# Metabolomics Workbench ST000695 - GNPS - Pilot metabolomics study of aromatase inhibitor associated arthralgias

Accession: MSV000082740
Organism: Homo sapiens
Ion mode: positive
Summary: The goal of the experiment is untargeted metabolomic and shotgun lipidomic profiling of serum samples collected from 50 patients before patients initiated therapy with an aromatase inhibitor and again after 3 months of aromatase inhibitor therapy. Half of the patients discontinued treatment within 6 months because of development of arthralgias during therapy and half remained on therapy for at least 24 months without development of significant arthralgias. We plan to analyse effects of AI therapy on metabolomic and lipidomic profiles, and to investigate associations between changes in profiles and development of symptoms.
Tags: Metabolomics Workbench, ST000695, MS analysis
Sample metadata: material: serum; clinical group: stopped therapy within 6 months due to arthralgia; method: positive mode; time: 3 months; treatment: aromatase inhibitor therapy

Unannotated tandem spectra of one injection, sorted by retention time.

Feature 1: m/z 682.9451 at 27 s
(307.0125 | 999)
(486.9937 | 529)
(682.9460 | 352)
(404.9877 | 266)
(502.9679 | 198)
(584.9663 | 158)
(389.0153 | 158)
(332.8925 | 61)
(291.0330 | 51)
(136.9418 | 43)
(218.9463 | 40)
(502.9926 | 37)
(584.7283 | 32)
(584.9438 | 32)
(622.8270 | 25)
(310.8445 | 24)
(234.9084 | 23)
(234.9172 | 20)

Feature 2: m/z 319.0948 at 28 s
(138.9389 | 999)
(136.9407 | 752)
(319.0953 | 678)
(220.9424 | 541)
(218.9425 | 291)
(236.9164 | 273)
(274.9085 | 118)
(94.9295 | 97)
(220.8949 | 67)
(234.9155 | 51)
(122.9248 | 42)
(176.9297 | 31)
(258.9783 | 29)
(176.8754 | 28)
(192.9053 | 25)

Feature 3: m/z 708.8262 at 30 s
(691.4536 | 999)
(425.1311 | 980)
(659.8972 | 651)
(234.9151 | 437)
(512.8718 | 430)
(332.8865 | 347)
(699.9356 | 335)
(112.8962 | 269)
(332.8981 | 231)
(428.1497 | 131)

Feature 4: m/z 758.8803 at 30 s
(464.9388 | 999)
(480.9297 | 452)
(562.9692 | 366)
(578.8908 | 248)
(563.0043 | 244)
(316.9258 | 183)
(308.8463 | 90)
(176.8686 | 68)

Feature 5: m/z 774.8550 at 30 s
(725.9219 | 999)
(425.1526 | 510)
(316.9233 | 440)
(308.8451 | 434)
(307.0223 | 433)
(578.9146 | 297)
(133.0807 | 143)
(392.9081 | 122)
(234.9186 | 95)
(136.9401 | 72)

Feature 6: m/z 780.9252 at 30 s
(780.9360 | 999)
(720.8232 | 960)
(307.0172 | 487)
(425.1282 | 410)
(133.0849 | 275)
(307.0309 | 209)
(720.7493 | 107)
(682.9446 | 104)
(89.0643 | 37)

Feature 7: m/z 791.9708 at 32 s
(791.9651 | 999)
(387.1806 | 235)
(388.1834 | 225)
(405.2117 | 126)
(404.2056 | 124)
(389.1879 | 78)
(268.1237 | 50)
(406.2088 | 35)
(267.1283 | 32)
(105.0720 | 23)
(426.1418 | 21)
(453.1661 | 14)
(121.0628 | 13)
(370.1788 | 13)
(122.0672 | 13)
(235.1442 | 10)
(189.1515 | 9)

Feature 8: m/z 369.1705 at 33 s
(270.9485 | 999)
(105.0691 | 639)
(309.0155 | 321)
(112.8912 | 194)
(136.9444 | 53)

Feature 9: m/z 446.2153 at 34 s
(59.0628 | 999)
(194.1172 | 420)
(195.1210 | 387)
(225.1082 | 296)
(429.1870 | 253)
(105.0331 | 174)
(224.1061 | 152)
(60.0647 | 134)
(134.0932 | 98)
(117.0703 | 65)
(253.1084 | 55)
(252.0999 | 55)
(177.0918 | 55)
(118.0741 | 53)
(106.0353 | 51)
(135.1010 | 46)
(105.0699 | 45)
(386.1901 | 39)

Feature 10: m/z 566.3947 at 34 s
(484.1707 | 999)
(468.1718 | 279)
(453.1703 | 258)
(483.1646 | 248)
(557.8898 | 229)
(145.1227 | 117)
(468.1931 | 105)
(191.1285 | 89)
(133.0850 | 74)
(177.1064 | 64)
(103.0764 | 33)
(89.0591 | 30)
(325.2133 | 29)

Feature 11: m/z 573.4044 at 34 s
(573.4077 | 999)
(513.1828 | 453)
(564.8821 | 168)
(425.1449 | 118)
(409.1625 | 105)
(191.1324 | 60)
(133.0920 | 56)
(217.1780 | 48)
(467.1927 | 47)
(145.1192 | 46)
(367.2305 | 42)
(524.8362 | 37)
(453.1598 | 35)
(159.1411 | 31)
(89.0567 | 28)
(221.1371 | 24)
(513.1563 | 24)
(468.6926 | 24)

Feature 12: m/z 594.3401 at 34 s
(594.3356 | 999)
(577.1343 | 276)
(387.1738 | 25)
(415.1991 | 17)
(119.0891 | 9)
(432.2383 | 9)
(180.1413 | 6)

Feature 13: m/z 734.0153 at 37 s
(734.0251 | 999)
(453.1709 | 203)
(320.2592 | 189)
(725.9883 | 89)
(415.2162 | 84)
(454.1650 | 79)
(454.1821 | 71)
(731.7780 | 67)
(717.5047 | 67)
(319.1902 | 59)
(293.7112 | 57)
(177.1134 | 44)
(89.0631 | 39)
(103.0774 | 34)
(145.1311 | 30)
(133.0890 | 29)
(59.0596 | 25)
(145.1178 | 17)

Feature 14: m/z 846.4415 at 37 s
(415.2109 | 999)
(432.2378 | 400)
(846.4419 | 144)
(119.0859 | 124)
(281.1387 | 88)
(135.0807 | 39)
(397.2008 | 23)
(295.1175 | 21)

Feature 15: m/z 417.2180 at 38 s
(417.2171 | 999)
(119.0859 | 668)
(120.0895 | 395)
(121.0931 | 108)
(135.0818 | 37)
(117.0680 | 27)
(399.2107 | 25)
(283.1414 | 22)
(136.0846 | 19)
(91.0549 | 16)
(133.0644 | 14)

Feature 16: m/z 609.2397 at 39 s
(195.0363 | 999)
(609.2382 | 313)
(116.9680 | 83)

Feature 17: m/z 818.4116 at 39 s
(415.2115 | 999)
(432.2376 | 463)
(387.1792 | 191)
(818.4094 | 137)
(119.0860 | 110)
(404.2076 | 82)
(281.1375 | 52)
(135.0803 | 31)

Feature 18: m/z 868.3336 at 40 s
(453.1666 | 999)
(454.1710 | 962)

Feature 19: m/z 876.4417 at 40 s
(445.2110 | 999)
(415.2116 | 756)
(432.2360 | 317)
(194.1176 | 231)
(876.4426 | 129)
(461.2736 | 128)
(462.2702 | 112)
(460.2718 | 98)
(859.4073 | 89)
(119.0861 | 80)
(454.1695 | 56)
(453.1652 | 44)
(416.2153 | 41)
(281.1393 | 40)
(252.1023 | 38)
(224.1063 | 35)
(462.2338 | 22)
(135.0802 | 21)

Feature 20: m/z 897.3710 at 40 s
(453.1670 | 999)
(483.1663 | 647)
(897.3700 | 136)

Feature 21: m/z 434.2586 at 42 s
(417.2182 | 999)
(119.0857 | 452)
(120.0893 | 295)
(135.0802 | 177)
(136.0835 | 127)
(121.0920 | 78)
(283.1442 | 75)
(282.1415 | 55)
(137.0864 | 46)
(107.0861 | 39)
(416.2142 | 36)
(281.1382 | 24)
(108.0893 | 22)
(399.2076 | 22)

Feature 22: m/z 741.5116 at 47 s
(741.5162 | 999)
(453.1650 | 325)
(415.2107 | 48)
(327.1519 | 42)
(455.1841 | 37)
(454.1579 | 37)
(437.1848 | 37)
(133.0882 | 30)
(89.0617 | 25)
(101.0988 | 23)
(327.2463 | 21)
(235.1539 | 9)

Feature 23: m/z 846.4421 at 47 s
(415.2114 | 999)
(432.2385 | 308)
(846.4434 | 103)
(119.0862 | 99)
(281.1389 | 66)
(135.0807 | 29)

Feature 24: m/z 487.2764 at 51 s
(487.2800 | 999)
(59.0631 | 188)
(119.0827 | 25)
(73.0784 | 14)

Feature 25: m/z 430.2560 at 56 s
(133.0662 | 999)
(251.1279 | 933)
(430.2592 | 719)
(413.1964 | 408)
(279.1215 | 249)
(263.1276 | 121)
(385.1942 | 113)
(395.1793 | 69)
(119.0867 | 68)
(101.0591 | 39)
(377.3087 | 34)
(370.1631 | 33)
(413.2206 | 26)
(105.0693 | 22)
(111.0409 | 22)
(151.0814 | 21)

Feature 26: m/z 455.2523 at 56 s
(455.2540 | 999)
(59.0633 | 237)
(133.0638 | 8)
(438.3264 | 8)

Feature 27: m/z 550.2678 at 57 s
(550.2724 | 999)
(449.1487 | 357)
(494.2024 | 220)
(393.0811 | 147)
(505.2256 | 100)
(260.9887 | 59)
(385.1690 | 56)
(473.1180 | 55)
(337.0236 | 45)
(515.3892 | 37)
(533.3917 | 35)
(119.0517 | 34)
(533.1539 | 28)
(105.0722 | 21)
(490.3030 | 19)
(453.3810 | 18)
(437.2043 | 18)
(265.1075 | 18)

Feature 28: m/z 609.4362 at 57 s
(609.4387 | 999)
(195.0357 | 827)
(600.9270 | 121)
(116.9685 | 65)
(159.1374 | 44)
(203.1655 | 24)
(145.1249 | 24)
(147.1006 | 23)
(59.0522 | 23)
(133.0855 | 21)
(89.0595 | 19)
(549.3513 | 17)

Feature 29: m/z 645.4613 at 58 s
(645.4609 | 999)
(230.2470 | 461)
(231.2507 | 245)
(636.9484 | 35)
(89.0590 | 30)
(610.4501 | 30)
(495.2099 | 27)
(133.0862 | 26)
(159.1367 | 23)
(217.1755 | 23)
(407.1835 | 20)
(547.1866 | 19)
(451.1510 | 17)
(87.0843 | 14)
(57.0773 | 14)
(231.0997 | 12)
(145.1258 | 12)
(103.0769 | 11)

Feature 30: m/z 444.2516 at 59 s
(444.2534 | 999)
(399.2005 | 330)
(343.1328 | 242)
(427.2075 | 182)
(119.0850 | 173)
(287.0686 | 85)
(59.0622 | 60)
(391.3243 | 38)
(120.0936 | 37)
(427.3403 | 37)
(279.1303 | 32)
(265.1476 | 31)
(283.1180 | 25)
(409.3306 | 24)
(235.1529 | 23)
(147.0788 | 21)
(175.0638 | 21)
(384.1890 | 17)

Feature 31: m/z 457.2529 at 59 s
(457.2534 | 999)
(59.0623 | 193)
(337.2065 | 155)
(161.1317 | 112)
(336.1267 | 53)
(404.3246 | 41)
(440.2684 | 37)
(355.2151 | 32)
(440.3496 | 24)
(411.2688 | 24)
(133.1014 | 23)
(295.2155 | 20)
(230.2480 | 18)
(397.1206 | 17)
(216.9442 | 17)
(156.1373 | 16)
(119.0838 | 16)
(135.0790 | 14)

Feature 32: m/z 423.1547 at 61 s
(423.1595 | 999)
(406.1611 | 189)
(350.1008 | 175)
(294.0420 | 26)
(293.0346 | 22)
(349.1043 | 20)
(214.9902 | 19)
(405.2506 | 16)
(176.0233 | 14)
(175.0133 | 12)
(228.0063 | 12)
(300.8876 | 9)

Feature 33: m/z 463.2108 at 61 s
(463.2126 | 999)
(59.0628 | 239)
(342.9629 | 50)
(194.1155 | 47)
(433.1855 | 28)
(403.1325 | 27)
(422.1866 | 14)

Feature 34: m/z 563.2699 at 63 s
(563.2736 | 999)
(59.0628 | 127)
(195.0358 | 85)
(503.3065 | 13)
(89.0643 | 8)
(528.3427 | 7)
(527.3246 | 7)
(481.1864 | 6)

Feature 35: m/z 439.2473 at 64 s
(119.0886 | 999)
(261.1135 | 439)
(353.2464 | 341)
(239.1479 | 280)
(305.1703 | 181)
(421.3491 | 159)
(385.3079 | 152)
(163.1498 | 132)
(133.0643 | 115)
(208.9621 | 75)
(256.9691 | 62)
(245.1422 | 41)

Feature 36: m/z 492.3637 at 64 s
(363.1714 | 999)
(419.2354 | 809)
(475.2964 | 618)
(475.2789 | 566)
(483.8596 | 320)
(475.2354 | 249)
(251.0456 | 231)
(184.0721 | 169)
(307.1107 | 146)
(86.0985 | 135)
(475.3141 | 91)
(59.0661 | 88)
(115.1074 | 67)
(103.0776 | 63)
(353.1872 | 59)
(59.0511 | 56)
(161.1210 | 53)
(104.1097 | 42)

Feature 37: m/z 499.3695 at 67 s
(499.3732 | 999)
(490.8557 | 253)
(59.0624 | 117)
(159.1418 | 115)
(203.1612 | 52)
(59.0496 | 42)
(205.1338 | 35)
(100.1135 | 24)
(133.0889 | 21)
(90.0616 | 12)

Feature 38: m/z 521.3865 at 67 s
(521.3837 | 999)
(504.2338 | 684)
(504.2537 | 282)
(512.8763 | 257)
(145.1254 | 116)
(512.8617 | 87)
(354.1931 | 72)
(59.0515 | 69)
(133.0854 | 67)
(217.1012 | 57)
(59.0668 | 30)

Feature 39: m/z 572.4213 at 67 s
(572.4266 | 999)
(555.4095 | 234)
(415.2558 | 103)
(563.9054 | 79)
(133.0863 | 44)
(519.3987 | 41)
(177.1116 | 38)
(274.2723 | 27)
(249.1745 | 24)
(145.1190 | 23)
(159.1404 | 22)
(161.1165 | 21)
(221.1373 | 20)
(89.0625 | 17)
(147.1014 | 17)
(184.0772 | 12)
(203.1634 | 11)
(173.1493 | 10)

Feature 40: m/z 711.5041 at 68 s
(711.5053 | 999)
(416.2118 | 141)
(191.1268 | 84)
(219.1794 | 72)
(614.4826 | 50)
(159.1412 | 46)
(415.2224 | 33)
(297.2365 | 28)
(117.0917 | 26)
(59.0624 | 6)

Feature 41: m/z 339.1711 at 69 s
(339.1698 | 999)
(283.1069 | 897)
(158.9937 | 723)
(219.0161 | 610)
(219.0642 | 514)
(256.9669 | 487)
(227.0494 | 425)
(59.0650 | 250)
(98.9731 | 210)
(98.9774 | 170)
(129.0754 | 148)
(127.0582 | 147)
(283.1244 | 146)
(219.0305 | 128)
(278.9554 | 109)
(129.0685 | 74)
(133.0646 | 50)
(114.9556 | 47)

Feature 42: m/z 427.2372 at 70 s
(427.2364 | 999)
(59.0646 | 311)
(232.9900 | 109)
(133.0631 | 62)
(232.9794 | 41)
(367.1967 | 17)

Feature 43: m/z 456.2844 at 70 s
(456.2870 | 999)
(156.1375 | 190)
(59.0621 | 131)
(375.3247 | 62)
(439.3372 | 31)
(60.0676 | 16)
(420.3512 | 12)
(232.9805 | 9)
(98.0947 | 9)
(81.0722 | 8)
(119.0844 | 6)
(403.3263 | 6)

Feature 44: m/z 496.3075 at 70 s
(184.0695 | 999)
(100.1130 | 866)
(397.2011 | 678)
(185.0781 | 574)
(283.1746 | 558)
(302.1324 | 367)
(186.0764 | 267)
(479.1788 | 264)
(135.1141 | 210)
(461.3792 | 130)
(163.1069 | 115)
(478.3213 | 99)
(104.1084 | 92)
(167.0700 | 78)
(83.0493 | 55)
(106.1081 | 31)
(105.1088 | 31)

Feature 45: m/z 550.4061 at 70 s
(550.4034 | 999)
(399.1786 | 294)
(541.8913 | 287)
(119.0497 | 192)
(265.1047 | 190)
(399.2023 | 185)
(477.1866 | 179)
(541.9114 | 179)
(505.2163 | 161)
(533.2498 | 154)
(159.1421 | 117)
(542.3802 | 96)
(497.3436 | 92)
(490.3434 | 91)
(409.2905 | 83)
(105.0678 | 68)
(381.1795 | 60)
(119.0867 | 56)

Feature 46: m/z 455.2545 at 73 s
(59.0620 | 999)
(455.2505 | 963)
(334.9247 | 21)

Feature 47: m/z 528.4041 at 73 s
(511.3844 | 999)
(475.3861 | 354)
(519.8777 | 309)
(387.2714 | 293)
(371.2309 | 233)
(493.3657 | 207)
(484.3554 | 164)
(133.0865 | 107)
(195.1435 | 104)
(345.2846 | 104)
(147.1094 | 90)
(145.1169 | 90)
(511.3050 | 84)
(475.3645 | 81)
(81.0721 | 76)
(177.1140 | 74)
(175.1248 | 74)
(387.2339 | 73)

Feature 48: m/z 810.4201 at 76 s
(397.2028 | 999)
(616.1846 | 122)
(414.2309 | 57)
(263.1282 | 51)
(207.1023 | 29)
(810.4263 | 22)

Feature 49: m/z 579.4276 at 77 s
(579.4315 | 999)
(521.3563 | 338)
(570.9193 | 330)
(534.2626 | 149)
(184.0722 | 133)
(119.0837 | 89)
(521.3351 | 89)
(562.2625 | 83)
(506.3033 | 70)
(399.1805 | 62)
(195.0378 | 60)
(120.0942 | 60)
(159.1367 | 49)
(301.1444 | 47)
(145.1205 | 47)
(205.1461 | 45)
(59.0618 | 39)
(562.3138 | 37)

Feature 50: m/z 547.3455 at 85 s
(184.0743 | 999)
(530.3781 | 372)
(186.0768 | 318)
(529.3505 | 293)
(335.1755 | 177)
(292.2478 | 166)
(502.2979 | 121)
(427.0265 | 111)
(487.0361 | 111)
(291.2292 | 110)
(104.1053 | 108)
(353.2398 | 101)
(427.0040 | 89)
(86.0983 | 83)
(187.0842 | 74)
(465.2332 | 70)
(106.1125 | 63)
(59.0646 | 50)

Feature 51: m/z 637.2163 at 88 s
(637.2183 | 999)
(195.0366 | 168)
(59.0631 | 135)
(116.9679 | 68)
(577.3888 | 53)
(443.3118 | 46)
(540.3298 | 38)
(539.8174 | 25)
(577.2870 | 20)
(577.2260 | 20)
(205.1419 | 20)
(559.3647 | 19)
(520.3253 | 19)
(133.0885 | 16)
(351.1841 | 15)
(577.3668 | 13)
(103.0751 | 11)
(184.0734 | 7)

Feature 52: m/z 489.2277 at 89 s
(489.2263 | 999)
(59.0634 | 277)
(105.0723 | 54)
(472.3431 | 45)
(369.1555 | 24)
(249.1138 | 22)
(416.2198 | 21)
(383.1377 | 20)
(250.1127 | 20)
(195.0338 | 14)
(120.0915 | 11)
(472.2779 | 9)

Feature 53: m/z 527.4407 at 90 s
(527.4390 | 999)
(59.0640 | 287)
(467.1988 | 135)
(468.2741 | 130)
(386.2773 | 129)
(327.2010 | 87)
(219.1749 | 81)
(113.0961 | 50)
(467.1301 | 42)
(184.0706 | 37)
(492.4040 | 32)
(485.1465 | 32)
(474.3581 | 31)
(239.0008 | 22)
(125.0001 | 22)
(471.2173 | 21)
(419.1865 | 20)
(510.4079 | 18)

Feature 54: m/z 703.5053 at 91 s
(703.5061 | 999)
(643.3503 | 129)
(643.3803 | 63)
(564.3376 | 47)
(453.1605 | 32)
(184.0701 | 27)
(527.3082 | 23)
(645.4003 | 21)
(173.1514 | 19)
(509.3452 | 19)
(133.0845 | 17)
(643.3089 | 13)
(509.3268 | 11)
(249.1605 | 8)
(195.0406 | 7)
(103.0864 | 5)

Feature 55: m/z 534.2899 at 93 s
(534.2926 | 999)
(475.2243 | 161)
(489.2296 | 125)
(493.0958 | 51)
(369.1740 | 28)
(105.0711 | 26)
(249.1118 | 22)
(162.9543 | 17)
(383.1442 | 12)
(517.3969 | 10)
(477.0562 | 8)
(478.2661 | 7)
(119.0484 | 7)
(532.5770 | 6)
(475.1750 | 6)
(121.0638 | 5)
(454.3905 | 5)
(313.2744 | 5)

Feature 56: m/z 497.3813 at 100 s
(184.0743 | 999)
(479.3351 | 463)
(185.0771 | 308)
(104.1084 | 249)
(125.0000 | 70)
(105.1116 | 69)
(314.2787 | 63)
(86.0978 | 50)
(495.7543 | 34)
(420.2616 | 22)
(166.0627 | 20)
(258.1107 | 20)

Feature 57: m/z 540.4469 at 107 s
(540.4496 | 999)
(327.2005 | 246)
(505.4222 | 227)
(499.2016 | 212)
(437.2024 | 202)
(523.4312 | 167)
(184.0723 | 121)
(487.4131 | 113)
(195.0393 | 69)
(495.4028 | 67)
(469.4063 | 65)
(496.3457 | 58)
(457.1440 | 53)
(498.0937 | 52)
(477.3835 | 51)
(357.2783 | 43)
(133.0850 | 40)
(393.3682 | 21)

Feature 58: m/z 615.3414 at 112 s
(615.3447 | 999)
(416.2562 | 209)
(415.2528 | 158)
(59.0631 | 64)
(177.1140 | 60)
(133.0855 | 54)
(598.4659 | 49)
(89.0612 | 47)
(598.4268 | 22)
(310.1894 | 21)
(555.1107 | 21)
(221.1399 | 19)
(195.0360 | 19)
(557.2891 | 18)
(327.2061 | 18)
(178.1165 | 15)
(219.1698 | 13)
(421.3559 | 13)

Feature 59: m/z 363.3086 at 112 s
(195.1230 | 999)
(133.0848 | 301)
(303.2285 | 267)
(89.0622 | 257)
(177.1125 | 204)
(195.0414 | 172)
(107.0753 | 159)
(263.0998 | 50)
(242.9837 | 48)

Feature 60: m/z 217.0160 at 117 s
(217.0177 | 999)
(155.0737 | 120)
(173.0832 | 102)
(98.9747 | 67)
(115.9618 | 62)
(133.9753 | 57)
(111.0470 | 28)
(55.0565 | 27)
(83.0463 | 21)

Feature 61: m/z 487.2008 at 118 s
(487.1988 | 999)
(219.0559 | 223)
(353.1275 | 72)
(427.0097 | 41)
(195.0393 | 28)
(319.1945 | 27)
(232.9820 | 8)

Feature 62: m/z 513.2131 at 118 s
(457.1514 | 999)
(513.2159 | 538)
(319.1957 | 57)
(232.9838 | 56)
(195.0354 | 36)
(461.9435 | 30)
(393.1782 | 25)
(250.9858 | 24)

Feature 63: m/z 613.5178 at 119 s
(578.4850 | 999)
(560.4833 | 297)
(499.0926 | 148)
(596.2750 | 147)
(497.0918 | 144)
(596.2563 | 129)
(553.1701 | 116)
(577.4752 | 115)
(499.0732 | 83)
(542.4763 | 82)
(484.1224 | 82)
(553.2129 | 79)
(540.1885 | 62)
(540.2023 | 62)
(596.3756 | 52)
(595.4636 | 52)
(577.2581 | 51)
(195.0396 | 49)

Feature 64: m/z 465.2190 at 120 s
(235.1490 | 999)
(331.1418 | 629)
(220.1279 | 229)
(237.1682 | 219)
(313.1480 | 172)
(259.0180 | 130)
(119.0875 | 129)
(433.1588 | 99)
(377.0851 | 93)
(281.1147 | 90)
(225.0727 | 90)
(197.0726 | 62)
(223.1451 | 58)
(465.2148 | 52)
(234.1413 | 46)
(195.0354 | 42)
(299.1256 | 40)
(231.0784 | 36)

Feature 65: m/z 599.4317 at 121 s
(319.1931 | 999)
(470.2264 | 270)
(219.1723 | 242)
(526.2974 | 191)
(59.0627 | 166)
(546.4370 | 102)
(372.2371 | 84)
(364.1892 | 83)
(435.1776 | 78)
(337.2090 | 76)
(104.1093 | 64)
(195.0350 | 61)
(582.4608 | 60)
(371.2238 | 60)
(526.2722 | 57)
(179.1089 | 53)
(510.3491 | 47)
(582.2003 | 45)

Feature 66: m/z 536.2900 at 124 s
(435.1709 | 999)
(229.0019 | 339)
(491.2356 | 239)
(536.2920 | 186)
(379.1107 | 106)
(183.0428 | 98)
(501.3919 | 66)
(165.0316 | 66)
(519.2661 | 64)
(184.0699 | 56)
(477.2708 | 48)
(281.0556 | 43)
(519.4233 | 40)
(483.3765 | 33)
(519.4012 | 26)

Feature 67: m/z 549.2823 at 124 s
(532.2792 | 999)
(59.0625 | 386)
(490.2359 | 367)
(184.0731 | 269)
(119.0863 | 218)
(490.2551 | 201)
(531.3671 | 196)
(104.1090 | 187)
(489.2493 | 105)
(105.1086 | 90)
(120.0895 | 81)
(195.0310 | 77)
(398.2102 | 71)
(133.0650 | 69)
(263.1273 | 62)
(185.0768 | 61)
(504.2570 | 58)
(86.0948 | 48)

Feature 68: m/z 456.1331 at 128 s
(456.1371 | 999)
(399.0781 | 985)
(415.1122 | 403)
(433.1210 | 334)
(443.1152 | 165)
(369.0641 | 131)
(417.0960 | 101)
(299.0247 | 79)
(417.0838 | 61)
(359.0424 | 43)
(196.9392 | 38)
(340.7133 | 26)

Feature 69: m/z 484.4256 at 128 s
(285.1808 | 999)
(284.1786 | 805)
(467.3841 | 622)
(283.1769 | 444)
(89.0616 | 189)
(133.0863 | 164)
(134.0888 | 122)
(177.1101 | 97)
(135.0910 | 73)
(178.1169 | 68)
(467.3397 | 67)
(449.3662 | 52)
(241.1534 | 48)
(221.1427 | 47)
(91.0684 | 45)
(90.0653 | 40)
(240.1516 | 38)
(439.2370 | 37)

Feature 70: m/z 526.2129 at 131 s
(509.1825 | 999)
(327.2015 | 536)
(453.1227 | 286)
(509.4034 | 157)
(133.0860 | 122)
(223.0510 | 115)
(526.2065 | 77)
(89.0604 | 77)
(397.0556 | 69)
(177.1120 | 58)
(321.0316 | 26)
(221.1383 | 24)
(335.1762 | 23)

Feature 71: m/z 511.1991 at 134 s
(511.1985 | 999)
(455.1354 | 292)
(184.0732 | 117)
(493.3506 | 46)
(185.0772 | 33)
(104.1084 | 25)
(105.1099 | 10)
(473.1520 | 10)
(328.2972 | 9)

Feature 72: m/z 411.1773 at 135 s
(217.0179 | 999)
(411.1800 | 378)
(133.0654 | 226)
(310.1705 | 84)
(195.0342 | 72)
(149.0230 | 61)
(150.0244 | 39)
(394.2095 | 31)
(328.1693 | 29)
(310.1891 | 28)
(394.2333 | 21)
(369.2132 | 20)
(116.9686 | 20)

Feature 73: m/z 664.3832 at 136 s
(647.3572 | 999)
(664.3839 | 804)
(535.2330 | 297)
(647.2148 | 271)
(105.0732 | 76)
(591.2897 | 73)
(265.1036 | 69)
(259.1679 | 64)
(407.2340 | 60)
(295.1150 | 56)
(573.2892 | 56)
(399.1885 | 53)
(536.3370 | 46)
(527.3011 | 38)
(517.2155 | 38)
(513.1467 | 34)
(245.0007 | 31)
(531.2660 | 31)

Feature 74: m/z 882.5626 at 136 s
(394.3522 | 999)
(377.3256 | 585)
(195.1232 | 299)
(882.5662 | 135)
(532.2789 | 80)
(533.2851 | 80)
(549.3069 | 55)
(531.2729 | 42)
(548.3025 | 39)
(550.3138 | 21)
